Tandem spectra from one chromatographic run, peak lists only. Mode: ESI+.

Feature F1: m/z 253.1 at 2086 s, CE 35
Peak m/z | 77.4 | 129.2 | 151.2 | 170.3 | 179.3 | 185.4 | 191.8 | 211.5 | 225.3 | 238.0 | 239.1 | 253.0
RA | 256 | 1680 | 10000 | 376 | 830 | 590 | 599 | 392 | 524 | 3440 | 349 | 255

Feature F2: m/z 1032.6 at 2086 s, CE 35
Peak m/z | 559.5 | 612.6 | 638.8 | 653.3 | 704.6 | 740.1 | 846.8 | 852.5 | 994.5
RA | 1929 | 5903 | 8823 | 6787 | 5757 | 1791 | 8809 | 7637 | 10000

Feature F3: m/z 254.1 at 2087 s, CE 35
Peak m/z | 129.2 | 130.1 | 151.2 | 152.2 | 167.2 | 178.7 | 197.3 | 198.3 | 225.3 | 226.2 | 238.0 | 239.1
RA | 1119 | 240 | 10000 | 2365 | 366 | 217 | 473 | 200 | 446 | 356 | 1357 | 886

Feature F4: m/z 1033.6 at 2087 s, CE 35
Peak m/z | 409.5 | 445.2 | 457.0 | 533.5 | 583.7 | 620.9 | 633.1 | 693.4 | 695.1 | 710.8 | 711.4 | 723.5 | 740.5 | 741.3 | 757.4 | 790.5 | 792.3 | 853.2 | 871.1 | 877.5 | 879.8 | 903.5 | 907.6 | 913.8 | 934.9 | 973.5 | 974.7 | 1015.4
RA | 4724 | 9438 | 4727 | 4641 | 7441 | 2108 | 2185 | 4937 | 8672 | 1995 | 7065 | 2578 | 2573 | 9990 | 3027 | 2771 | 5630 | 10000 | 6865 | 3936 | 6992 | 2961 | 5020 | 4065 | 8359 | 5249 | 6382 | 9399

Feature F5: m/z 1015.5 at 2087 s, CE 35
Peak m/z | 349.3 | 486.4 | 542.9 | 546.9 | 550.4 | 559.4 | 570.7 | 621.3 | 626.8 | 639.5 | 644.6 | 647.4 | 655.4 | 673.2 | 693.3 | 707.0 | 782.1 | 789.4 | 816.1 | 853.2 | 869.2 | 915.1 | 930.5 | 931.3 | 932.0 | 938.4 | 982.4 | 997.7
RA | 6006 | 4043 | 3745 | 4058 | 10000 | 7417 | 4192 | 9600 | 3850 | 3826 | 6504 | 3711 | 5322 | 6030 | 5518 | 3757 | 5488 | 8457 | 4875 | 8730 | 3799 | 4187 | 5537 | 3577 | 3992 | 4512 | 9961 | 6460

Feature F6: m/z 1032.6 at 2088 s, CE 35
Peak m/z | 374.3 | 505.5 | 523.1 | 543.0 | 650.5 | 651.3 | 727.5 | 751.8 | 870.4 | 937.3 | 957.6 | 961.7 | 989.7
RA | 1409 | 1556 | 2959 | 2275 | 551 | 975 | 1121 | 545 | 10000 | 1075 | 1007 | 2113 | 3401

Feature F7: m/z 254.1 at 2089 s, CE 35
Peak m/z | 129.2 | 130.1 | 151.1 | 152.2 | 167.1 | 179.3 | 183.2 | 185.3 | 197.3 | 207.4 | 225.3 | 226.3 | 238.1 | 239.2 | 240.3 | 254.2
RA | 803 | 261 | 10000 | 2939 | 365 | 321 | 214 | 282 | 575 | 207 | 1019 | 213 | 1293 | 927 | 324 | 294

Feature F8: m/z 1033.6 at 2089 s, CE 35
Peak m/z | 386.2 | 423.3 | 567.3 | 570.2 | 627.3 | 661.2 | 677.4 | 695.3 | 726.5 | 741.3 | 748.3 | 761.5 | 788.7 | 813.2 | 820.1 | 833.7 | 853.3 | 860.8 | 871.1 | 872.4 | 881.8 | 921.4 | 922.1 | 948.6 | 970.4 | 976.0 | 987.3 | 1015.3
RA | 2480 | 1349 | 10000 | 1333 | 5176 | 6104 | 2910 | 5728 | 1766 | 3196 | 1407 | 3445 | 2656 | 2935 | 1807 | 1393 | 3201 | 1998 | 4399 | 1344 | 2661 | 1464 | 1459 | 3193 | 1882 | 2136 | 1761 | 8237

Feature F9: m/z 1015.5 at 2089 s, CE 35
Peak m/z | 348.9 | 497.7 | 503.5 | 550.2 | 588.4 | 615.5 | 621.5 | 637.4 | 639.3 | 644.9 | 652.5 | 653.7 | 655.5 | 673.4 | 747.5 | 755.2 | 763.6 | 788.5 | 811.0 | 848.1 | 853.1 | 917.7 | 936.9 | 941.6 | 942.4 | 969.0 | 996.5 | 997.6
RA | 8589 | 4592 | 3977 | 6177 | 6587 | 2991 | 7993 | 10000 | 8198 | 4875 | 3315 | 3259 | 4524 | 6470 | 3059 | 3167 | 3413 | 2915 | 7378 | 4644 | 8013 | 4451 | 3174 | 5371 | 4985 | 3625 | 8223 | 6421

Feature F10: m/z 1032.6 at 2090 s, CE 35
Peak m/z | 505.5 | 543.9 | 622.2 | 662.0 | 705.4 | 723.5 | 733.7 | 741.3 | 754.2 | 788.6 | 795.8 | 806.5 | 831.3 | 870.4 | 871.4 | 903.6 | 968.0
RA | 6104 | 1682 | 4197 | 5469 | 6699 | 3496 | 1923 | 8247 | 10000 | 7031 | 3452 | 2432 | 7583 | 1759 | 4180 | 3970 | 1753

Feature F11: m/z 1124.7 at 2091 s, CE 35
Peak m/z | 863.6 | 864.5 | 994.6 | 995.6 | 1037.7 | 1038.6 | 1065.7 | 1066.6 | 1095.6 | 1096.7 | 1105.6 | 1106.6
RA | 247 | 211 | 622 | 717 | 343 | 328 | 8125 | 10000 | 249 | 366 | 1791 | 2559

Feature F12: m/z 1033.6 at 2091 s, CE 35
Peak m/z | 399.4 | 455.2 | 505.0 | 520.3 | 522.2 | 523.4 | 534.2 | 549.2 | 579.4 | 649.0 | 682.5 | 691.1 | 713.6 | 724.7 | 769.4 | 775.8 | 787.6 | 827.5 | 835.6 | 853.9 | 870.8 | 871.6 | 905.7 | 907.3 | 955.4 | 969.6 | 986.7 | 1015.5
RA | 735 | 1458 | 2954 | 3196 | 1523 | 3081 | 1384 | 4160 | 2285 | 4121 | 1061 | 931 | 606 | 3738 | 605 | 2734 | 2625 | 995 | 1256 | 1991 | 10000 | 6528 | 1450 | 1802 | 1191 | 2629 | 2769 | 4590

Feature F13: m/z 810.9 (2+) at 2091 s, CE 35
Peak m/z | 308.2 | 439.3 | 538.2 | 666.0 | 671.4 | 680.0 | 680.9 | 713.6 | 722.6 | 723.5 | 727.3 | 728.1 | 736.3 | 736.9 | 780.3 | 787.8 | 788.6 | 793.1 | 794.1 | 801.7 | 994.4 | 995.5 | 1065.4 | 1066.4 | 1164.4 | 1165.6 | 1221.6 | 1222.6
RA | 443 | 356 | 451 | 2129 | 444 | 8931 | 865 | 336 | 2710 | 346 | 495 | 620 | 10000 | 8110 | 290 | 2261 | 1237 | 1604 | 359 | 594 | 721 | 372 | 1376 | 423 | 3359 | 1665 | 1120 | 867

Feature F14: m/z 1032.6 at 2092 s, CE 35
Peak m/z | 490.1 | 565.2 | 589.2 | 616.5 | 690.5 | 723.2 | 739.6 | 740.4 | 780.2 | 886.6 | 904.0 | 910.5 | 968.7 | 1014.2
RA | 9155 | 4050 | 8135 | 10000 | 4888 | 6035 | 7197 | 6636 | 6206 | 3831 | 6128 | 3464 | 8486 | 2064

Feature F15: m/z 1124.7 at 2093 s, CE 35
Peak m/z | 863.5 | 864.6 | 994.6 | 995.6 | 1037.7 | 1038.6 | 1065.6 | 1066.6 | 1095.7 | 1096.6 | 1105.6 | 1106.6
RA | 201 | 218 | 602 | 747 | 264 | 343 | 7607 | 10000 | 301 | 402 | 1716 | 2568

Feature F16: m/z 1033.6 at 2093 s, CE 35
Peak m/z | 405.0 | 455.0 | 473.7 | 544.5 | 563.0 | 576.7 | 613.6 | 633.5 | 675.2 | 686.7 | 695.3 | 709.6 | 713.5 | 721.3 | 741.4 | 763.2 | 767.5 | 779.4 | 833.6 | 841.4 | 859.6 | 867.1 | 870.9 | 871.8 | 897.1 | 921.6 | 997.6 | 1015.5
RA | 1580 | 2688 | 2842 | 1241 | 1827 | 3684 | 3809 | 1974 | 5723 | 781 | 5879 | 1760 | 1458 | 3379 | 4426 | 1578 | 1587 | 862 | 7881 | 2800 | 2546 | 2341 | 5190 | 3535 | 880 | 1148 | 1462 | 10000

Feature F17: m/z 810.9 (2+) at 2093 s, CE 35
Peak m/z | 308.2 | 456.2 | 666.0 | 679.8 | 680.4 | 681.5 | 722.6 | 727.6 | 736.5 | 737.4 | 788.1 | 792.7 | 793.5 | 801.6 | 994.5 | 1065.5 | 1066.4 | 1164.5 | 1165.5 | 1221.5 | 1222.6
RA | 283 | 396 | 1978 | 3245 | 2678 | 207 | 1195 | 451 | 10000 | 1069 | 1603 | 324 | 600 | 547 | 426 | 670 | 455 | 1677 | 1149 | 886 | 422

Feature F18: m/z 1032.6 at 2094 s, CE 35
Peak m/z | 392.3 | 498.6 | 528.3 | 660.6 | 667.4 | 681.6 | 695.5 | 768.5 | 836.3 | 849.4 | 852.3 | 870.3 | 872.7 | 917.1 | 922.8 | 930.5 | 954.7 | 982.4 | 1014.5 | 1016.1
RA | 3518 | 2021 | 610 | 4900 | 10000 | 765 | 4131 | 2318 | 1676 | 5547 | 766 | 3174 | 3933 | 2732 | 2188 | 1515 | 1748 | 1417 | 8042 | 765

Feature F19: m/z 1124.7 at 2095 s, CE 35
Peak m/z | 864.4 | 995.6 | 1038.7 | 1066.1 | 1066.7 | 1096.6 | 1106.5
RA | 208 | 760 | 350 | 2671 | 10000 | 363 | 2932

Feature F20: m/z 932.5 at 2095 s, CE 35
Peak m/z | 371.1 | 380.9 | 455.1 | 518.4 | 519.3 | 527.4 | 604.2 | 607.2 | 612.4 | 624.1 | 670.3 | 697.4 | 709.3 | 716.0 | 717.2 | 735.2 | 738.2 | 770.4 | 786.8 | 797.4 | 813.9 | 834.7 | 847.3 | 875.6 | 878.8 | 882.8 | 888.5 | 914.2
RA | 5586 | 3496 | 3855 | 7539 | 4126 | 10000 | 2075 | 3264 | 5278 | 2935 | 2878 | 4443 | 3174 | 2435 | 3501 | 3010 | 2056 | 2693 | 3159 | 3079 | 4729 | 4138 | 6104 | 3672 | 2211 | 4185 | 2361 | 3767

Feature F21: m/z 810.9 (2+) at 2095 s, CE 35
Peak m/z | 308.3 | 439.2 | 456.2 | 538.2 | 657.4 | 665.8 | 666.5 | 671.2 | 679.8 | 680.4 | 722.5 | 727.7 | 728.5 | 736.3 | 736.9 | 787.8 | 788.4 | 793.0 | 794.0 | 801.6 | 994.4 | 1065.5 | 1066.6 | 1164.5 | 1165.5 | 1166.6 | 1221.6 | 1222.7
RA | 291 | 376 | 392 | 282 | 273 | 1553 | 1229 | 305 | 5571 | 4221 | 2438 | 782 | 349 | 10000 | 8750 | 1818 | 1514 | 1014 | 739 | 613 | 559 | 1112 | 722 | 3040 | 1754 | 407 | 1028 | 854

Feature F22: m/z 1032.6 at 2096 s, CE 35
Peak m/z | 534.5 | 593.4 | 754.3 | 772.3 | 820.2 | 846.4 | 900.9 | 1014.3
RA | 3481 | 3335 | 5742 | 7998 | 5205 | 2070 | 5483 | 10000

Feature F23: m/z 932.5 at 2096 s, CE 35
Peak m/z | 299.4 | 331.2 | 373.1 | 462.2 | 519.2 | 532.2 | 555.3 | 573.5 | 586.1 | 611.3 | 628.2 | 697.8 | 704.9 | 710.6 | 741.2 | 769.1 | 770.4 | 773.4 | 815.4 | 816.3 | 837.6 | 847.3 | 865.3 | 869.1 | 871.1 | 898.5 | 900.0 | 900.7
RA | 3171 | 4897 | 5791 | 2537 | 5254 | 2386 | 3381 | 2781 | 2871 | 4053 | 3455 | 4734 | 3035 | 4263 | 2301 | 2343 | 10000 | 2286 | 2291 | 5674 | 3416 | 6509 | 3918 | 2654 | 2498 | 6450 | 3735 | 3213

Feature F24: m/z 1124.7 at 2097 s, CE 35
Peak m/z | 864.4 | 994.6 | 995.7 | 1037.7 | 1038.7 | 1065.7 | 1066.6 | 1095.7 | 1096.7 | 1105.7 | 1106.7
RA | 235 | 441 | 834 | 248 | 390 | 6743 | 10000 | 218 | 342 | 1536 | 2576

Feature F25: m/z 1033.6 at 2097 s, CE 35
Peak m/z | 537.4 | 655.4 | 671.5 | 681.3 | 695.5 | 706.1 | 713.3 | 721.6 | 734.2 | 741.3 | 756.3 | 788.3 | 809.3 | 816.3 | 817.3 | 824.4 | 845.5 | 859.7 | 871.3 | 887.3 | 904.3 | 924.6 | 945.4 | 973.4 | 974.8 | 975.7 | 1015.6
RA | 1237 | 515 | 1758 | 995 | 3184 | 1671 | 2399 | 4243 | 753 | 4250 | 10000 | 3298 | 2350 | 3496 | 1176 | 1689 | 4526 | 571 | 4980 | 510 | 1384 | 1561 | 5986 | 1054 | 2212 | 4255 | 4207

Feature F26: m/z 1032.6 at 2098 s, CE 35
Peak m/z | 354.9 | 540.7 | 695.2 | 696.6 | 752.4 | 754.5 | 827.5 | 856.2 | 931.2 | 957.4 | 958.1 | 1000.1 | 1014.6
RA | 10000 | 1837 | 955 | 5024 | 974 | 5825 | 2263 | 3262 | 1234 | 4841 | 3816 | 2559 | 8022

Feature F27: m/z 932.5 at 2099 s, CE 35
Peak m/z | 300.8 | 363.5 | 374.5 | 389.3 | 425.4 | 486.5 | 509.4 | 518.3 | 519.4 | 527.2 | 560.0 | 585.7 | 594.9 | 597.8 | 603.4 | 607.3 | 647.1 | 717.0 | 770.5 | 815.2 | 824.6 | 847.2 | 872.8 | 874.5 | 892.4 | 900.1 | 913.4 | 914.3
RA | 3091 | 4119 | 5859 | 4331 | 3523 | 4336 | 3489 | 3093 | 10000 | 6343 | 3132 | 3430 | 5376 | 3032 | 3962 | 8076 | 3574 | 3176 | 3340 | 3752 | 4983 | 9790 | 3340 | 4453 | 3201 | 3271 | 4661 | 7217

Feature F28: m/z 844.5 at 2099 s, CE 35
Peak m/z | 305.3 | 469.3 | 498.3 | 505.1 | 508.2 | 539.4 | 553.3 | 558.6 | 567.2 | 579.4 | 581.1 | 618.9 | 641.3 | 644.8 | 647.2 | 650.5 | 677.4 | 681.6 | 684.1 | 686.6 | 730.5 | 746.2 | 747.2 | 808.1 | 810.4 | 812.5 | 814.5 | 826.5
RA | 1227 | 994 | 1046 | 10000 | 1969 | 2062 | 4973 | 1048 | 1440 | 994 | 3018 | 1021 | 1179 | 1155 | 1600 | 1227 | 1333 | 2385 | 1957 | 1236 | 1328 | 1276 | 1082 | 2690 | 1547 | 2045 | 1669 | 8472

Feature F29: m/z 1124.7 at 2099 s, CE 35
Peak m/z | 994.6 | 995.6 | 1038.7 | 1065.7 | 1066.6 | 1096.7 | 1105.6 | 1106.6
RA | 263 | 654 | 400 | 2756 | 10000 | 330 | 388 | 2695

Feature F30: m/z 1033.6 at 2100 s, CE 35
Peak m/z | 399.1 | 591.1 | 611.4 | 621.3 | 622.1 | 681.7 | 691.8 | 694.8 | 695.4 | 709.3 | 731.0 | 741.7 | 773.4 | 835.1 | 859.5 | 871.5 | 872.3 | 880.7 | 888.5 | 904.8 | 919.4 | 934.4 | 935.7 | 954.8 | 997.2 | 998.9 | 1015.6 | 1016.3
RA | 1494 | 930 | 896 | 840 | 1042 | 742 | 1492 | 1743 | 1641 | 2209 | 1641 | 966 | 966 | 990 | 2888 | 10000 | 2957 | 1216 | 1505 | 891 | 4712 | 840 | 840 | 1852 | 2529 | 854 | 4006 | 862

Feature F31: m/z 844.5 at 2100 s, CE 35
Peak m/z | 431.3 | 441.2 | 479.4 | 485.1 | 505.3 | 516.0 | 533.4 | 537.4 | 553.3 | 559.0 | 565.2 | 581.4 | 618.4 | 681.4 | 714.5 | 723.5 | 726.4 | 728.2 | 746.5 | 763.1 | 767.3 | 775.5 | 781.2 | 799.9 | 812.3 | 825.4 | 826.4 | 827.4
RA | 2231 | 881 | 1416 | 1497 | 10000 | 917 | 1665 | 1047 | 5327 | 1322 | 1692 | 3154 | 1333 | 1046 | 1808 | 1187 | 3264 | 869 | 2006 | 909 | 1065 | 2458 | 1214 | 871 | 3340 | 986 | 5903 | 3342

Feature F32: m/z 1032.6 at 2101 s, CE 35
Peak m/z | 459.7 | 491.1 | 519.0 | 641.8 | 758.1 | 859.0 | 870.2 | 924.6 | 950.0 | 955.9
RA | 8140 | 3911 | 7632 | 8242 | 3638 | 5566 | 4651 | 1396 | 10000 | 3022

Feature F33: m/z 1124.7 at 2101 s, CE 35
Peak m/z | 864.5 | 994.5 | 995.6 | 1038.6 | 1065.7 | 1066.6 | 1096.7 | 1105.6 | 1106.6
RA | 216 | 412 | 682 | 435 | 4829 | 10000 | 479 | 766 | 2673

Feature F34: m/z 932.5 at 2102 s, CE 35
Peak m/z | 284.1 | 356.9 | 364.1 | 383.2 | 509.1 | 527.3 | 528.4 | 532.2 | 580.5 | 605.4 | 611.5 | 750.7 | 770.6 | 789.7 | 813.5 | 816.3 | 817.5 | 833.4 | 834.4 | 840.5 | 844.9 | 847.3 | 875.6 | 876.8 | 882.2 | 884.6 | 887.9 | 914.5
RA | 1960 | 1698 | 1582 | 1605 | 1923 | 4976 | 3799 | 2346 | 1847 | 4985 | 2303 | 2338 | 4194 | 2871 | 1812 | 4778 | 2404 | 1964 | 1692 | 2144 | 4028 | 10000 | 1860 | 1562 | 3599 | 3254 | 3928 | 5176

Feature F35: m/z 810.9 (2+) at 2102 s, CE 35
Peak m/z | 308.1 | 456.3 | 538.3 | 666.0 | 671.3 | 679.8 | 680.5 | 722.3 | 723.1 | 727.6 | 728.6 | 736.5 | 737.4 | 787.9 | 788.5 | 792.8 | 793.5 | 801.6 | 994.3 | 995.3 | 1065.4 | 1066.5 | 1164.5 | 1165.5 | 1166.6 | 1221.5 | 1222.5
RA | 390 | 229 | 259 | 1888 | 254 | 3494 | 2396 | 1193 | 1006 | 467 | 221 | 10000 | 911 | 1105 | 1257 | 560 | 807 | 580 | 500 | 307 | 839 | 390 | 2120 | 1074 | 204 | 716 | 497

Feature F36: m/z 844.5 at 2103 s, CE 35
Peak m/z | 347.3 | 424.4 | 505.3 | 506.3 | 511.3 | 533.4 | 534.5 | 553.5 | 568.9 | 611.4 | 618.2 | 629.2 | 683.3 | 687.6 | 689.4 | 696.6 | 701.3 | 731.7 | 732.7 | 747.1 | 765.3 | 766.4 | 787.2 | 812.3 | 825.1 | 825.8 | 826.5 | 827.5
RA | 3560 | 8062 | 8291 | 2498 | 2864 | 6343 | 2537 | 7266 | 3616 | 2500 | 3948 | 3342 | 2654 | 2888 | 2766 | 3708 | 4177 | 3105 | 2544 | 2593 | 3708 | 3264 | 2583 | 10000 | 2881 | 4668 | 3650 | 3452

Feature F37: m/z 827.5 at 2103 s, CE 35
Peak m/z | 477.3 | 485.4 | 527.7 | 535.0 | 553.2 | 621.3 | 650.3 | 651.2 | 654.6 | 665.2 | 666.4 | 682.5 | 683.1 | 696.2 | 712.0 | 731.2 | 738.9 | 740.8 | 753.0 | 754.1 | 764.1 | 786.3 | 793.4 | 795.0 | 799.6 | 804.4 | 809.2 | 810.2
RA | 1614 | 2930 | 1343 | 1333 | 1582 | 1434 | 2051 | 1620 | 1659 | 3040 | 5918 | 2590 | 2598 | 2979 | 4324 | 1526 | 1996 | 3276 | 10000 | 2410 | 3677 | 1550 | 2249 | 5444 | 1772 | 2476 | 5337 | 5850

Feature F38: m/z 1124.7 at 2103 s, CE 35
Peak m/z | 864.4 | 994.6 | 995.6 | 1038.6 | 1065.6 | 1066.6 | 1096.7 | 1105.9 | 1106.7
RA | 222 | 271 | 726 | 390 | 3635 | 10000 | 368 | 1194 | 2238

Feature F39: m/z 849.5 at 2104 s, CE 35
Peak m/z | 357.2 | 429.2 | 469.4 | 499.2 | 515.3 | 523.2 | 533.4 | 537.3 | 539.2 | 541.2 | 551.2 | 557.2 | 579.2 | 580.3 | 605.2 | 619.3 | 620.2 | 647.2 | 648.3 | 665.4 | 677.3 | 687.3 | 733.2 | 745.3 | 763.4 | 779.5 | 803.4 | 831.3
RA | 480 | 342 | 581 | 292 | 524 | 842 | 1035 | 261 | 2979 | 248 | 1333 | 536 | 1951 | 1026 | 1722 | 577 | 226 | 1078 | 778 | 1141 | 10000 | 270 | 264 | 335 | 249 | 289 | 468 | 2343

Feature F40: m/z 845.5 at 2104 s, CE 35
Peak m/z | 432.4 | 441.2 | 505.2 | 506.2 | 521.5 | 533.2 | 553.4 | 581.2 | 582.2 | 631.1 | 639.4 | 669.3 | 683.5 | 689.3 | 701.4 | 703.0 | 705.2 | 717.4 | 747.2 | 759.5 | 771.7 | 787.3 | 801.5 | 810.1 | 813.2 | 813.9 | 823.4 | 827.5
RA | 641 | 1333 | 10000 | 1583 | 875 | 1038 | 3315 | 2791 | 663 | 755 | 929 | 2036 | 1163 | 658 | 2085 | 978 | 643 | 947 | 1271 | 877 | 947 | 987 | 1318 | 855 | 3787 | 1982 | 840 | 3176

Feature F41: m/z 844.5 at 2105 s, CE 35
Peak m/z | 431.3 | 505.3 | 514.6 | 533.0 | 553.3 | 559.1 | 581.1 | 586.7 | 589.3 | 593.4 | 611.4 | 629.4 | 667.2 | 688.6 | 747.5 | 761.4 | 766.7 | 779.8 | 781.7 | 794.0 | 807.7 | 808.5 | 812.4 | 813.1 | 816.5 | 820.9 | 825.6 | 826.3
RA | 1274 | 10000 | 1532 | 1550 | 3984 | 1570 | 3794 | 1169 | 1382 | 1667 | 1663 | 2107 | 1700 | 1155 | 1643 | 1154 | 1313 | 1511 | 1000 | 1353 | 1039 | 1301 | 2477 | 1490 | 1865 | 1781 | 2233 | 1869

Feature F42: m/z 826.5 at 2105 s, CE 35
Peak m/z | 412.7 | 420.5 | 455.2 | 553.5 | 581.5 | 582.1 | 647.4 | 665.3 | 678.2 | 681.5 | 682.2 | 695.9 | 711.3 | 735.3 | 739.3 | 744.7 | 752.4 | 753.2 | 763.3 | 780.2 | 785.7 | 786.4 | 794.5 | 804.2 | 807.5 | 808.6 | 809.4 | 817.5
RA | 526 | 668 | 536 | 660 | 478 | 769 | 537 | 5562 | 1100 | 597 | 1566 | 4021 | 3594 | 660 | 750 | 597 | 10000 | 474 | 3123 | 560 | 1182 | 501 | 799 | 782 | 1577 | 3694 | 1490 | 748

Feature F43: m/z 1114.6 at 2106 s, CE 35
Peak m/z | 702.3 | 773.3 | 787.4 | 805.4 | 823.4 | 877.4 | 902.3 | 916.3 | 934.2 | 952.3 | 967.3 | 985.3 | 1039.4 | 1064.3
RA | 252 | 957 | 244 | 7549 | 577 | 547 | 1051 | 354 | 1133 | 10000 | 1337 | 300 | 307 | 292

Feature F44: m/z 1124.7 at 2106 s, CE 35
Peak m/z | 994.7 | 995.7 | 1038.6 | 1065.6 | 1066.6 | 1096.7 | 1105.8 | 1106.6
RA | 342 | 639 | 417 | 2325 | 10000 | 325 | 657 | 2382

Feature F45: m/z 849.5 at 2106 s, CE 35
Peak m/z | 315.2 | 357.2 | 429.2 | 469.3 | 499.4 | 515.3 | 523.2 | 533.4 | 539.1 | 541.3 | 551.1 | 557.3 | 579.2 | 580.3 | 605.2 | 619.2 | 647.3 | 648.3 | 665.4 | 677.4 | 687.4 | 689.3 | 745.3 | 763.5 | 779.3 | 803.5 | 830.3 | 831.4
RA | 492 | 1020 | 706 | 995 | 667 | 1581 | 1458 | 1519 | 4495 | 668 | 2372 | 998 | 3210 | 1196 | 3286 | 1012 | 2517 | 1406 | 2213 | 10000 | 635 | 679 | 746 | 747 | 559 | 594 | 688 | 3604

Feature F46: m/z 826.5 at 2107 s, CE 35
Peak m/z | 412.5 | 554.5 | 567.5 | 611.4 | 663.5 | 665.3 | 674.3 | 681.7 | 682.5 | 687.8 | 695.8 | 696.4 | 706.1 | 711.2 | 735.3 | 737.1 | 738.5 | 743.4 | 744.8 | 751.9 | 752.5 | 763.3 | 773.1 | 793.7 | 794.5 | 807.4 | 808.4 | 809.0
RA | 4871 | 2700 | 1825 | 3447 | 1874 | 9985 | 2756 | 3821 | 1998 | 2151 | 8662 | 2759 | 2937 | 3267 | 2517 | 1814 | 2583 | 3943 | 2454 | 4197 | 10000 | 7295 | 3484 | 3149 | 4065 | 6475 | 3728 | 5444

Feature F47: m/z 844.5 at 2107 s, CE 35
Peak m/z | 247.2 | 418.9 | 424.9 | 431.6 | 440.2 | 479.3 | 505.3 | 519.0 | 553.5 | 567.3 | 571.2 | 581.4 | 583.2 | 611.4 | 647.5 | 659.7 | 679.9 | 689.7 | 722.0 | 732.9 | 766.6 | 770.4 | 812.5 | 813.2 | 816.5 | 821.0 | 825.3 | 826.3
RA | 895 | 1151 | 1039 | 825 | 981 | 1000 | 10000 | 1398 | 2791 | 886 | 1641 | 2107 | 839 | 948 | 823 | 842 | 1235 | 1064 | 2195 | 941 | 1063 | 1614 | 3052 | 831 | 1046 | 2166 | 831 | 2783

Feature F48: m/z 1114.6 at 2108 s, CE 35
Peak m/z | 702.4 | 773.4 | 805.4 | 823.2 | 877.4 | 884.3 | 902.3 | 916.4 | 934.3 | 952.3 | 967.3 | 985.2 | 1039.3 | 1064.3
RA | 307 | 854 | 8018 | 661 | 587 | 272 | 1076 | 334 | 933 | 10000 | 1339 | 296 | 250 | 213

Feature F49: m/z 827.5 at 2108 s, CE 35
Peak m/z | 353.3 | 385.3 | 426.8 | 456.0 | 543.4 | 563.5 | 568.3 | 583.5 | 665.1 | 666.3 | 681.6 | 683.1 | 688.4 | 696.1 | 696.9 | 699.3 | 712.4 | 732.3 | 744.8 | 752.8 | 753.8 | 764.4 | 769.5 | 774.3 | 795.5 | 809.3 | 809.9 | 817.8
RA | 1062 | 1074 | 1865 | 1010 | 1660 | 1764 | 1371 | 1191 | 1168 | 5010 | 1197 | 2036 | 4993 | 3318 | 2489 | 1037 | 1918 | 1743 | 2181 | 10000 | 2751 | 1726 | 980 | 1763 | 1829 | 4497 | 2043 | 3213

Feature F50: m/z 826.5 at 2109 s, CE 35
Peak m/z | 336.4 | 364.5 | 457.4 | 501.4 | 540.0 | 593.8 | 627.1 | 629.2 | 665.3 | 667.5 | 680.2 | 681.6 | 682.4 | 695.7 | 696.3 | 711.3 | 735.9 | 738.4 | 744.1 | 752.2 | 753.2 | 763.4 | 772.7 | 785.5 | 804.2 | 807.6 | 808.5 | 809.4
RA | 1157 | 1194 | 1146 | 1202 | 1943 | 1560 | 1957 | 1270 | 10000 | 1648 | 1616 | 1844 | 2267 | 5352 | 1936 | 2344 | 1890 | 1532 | 1798 | 9717 | 2421 | 4219 | 1676 | 1498 | 4553 | 1251 | 2705 | 1357

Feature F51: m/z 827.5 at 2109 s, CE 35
Peak m/z | 321.1 | 424.2 | 434.3 | 505.2 | 553.2 | 558.4 | 565.2 | 572.1 | 602.6 | 654.4 | 655.3 | 666.3 | 667.7 | 682.4 | 696.2 | 700.5 | 729.2 | 736.0 | 739.5 | 753.7 | 764.1 | 777.9 | 786.3 | 787.1 | 791.1 | 795.3 | 796.1 | 809.3
RA | 2092 | 1970 | 1841 | 2013 | 3455 | 2578 | 3484 | 1608 | 1578 | 2222 | 2292 | 3616 | 1726 | 1493 | 10000 | 2566 | 1534 | 1942 | 4875 | 2388 | 3455 | 2039 | 1580 | 2759 | 1981 | 3799 | 1543 | 6714

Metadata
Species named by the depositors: Arabidopsis thaliana
Instrument: LTQ-FT (Thermo Fisher Scientific)
Sample: isolate: KDRI2022_SE20_AT0001; genotype: wild-type; organism: Arabidopsis thaliana
Title: Arabidopsis thaliana leaf metabolite analysis for a software test
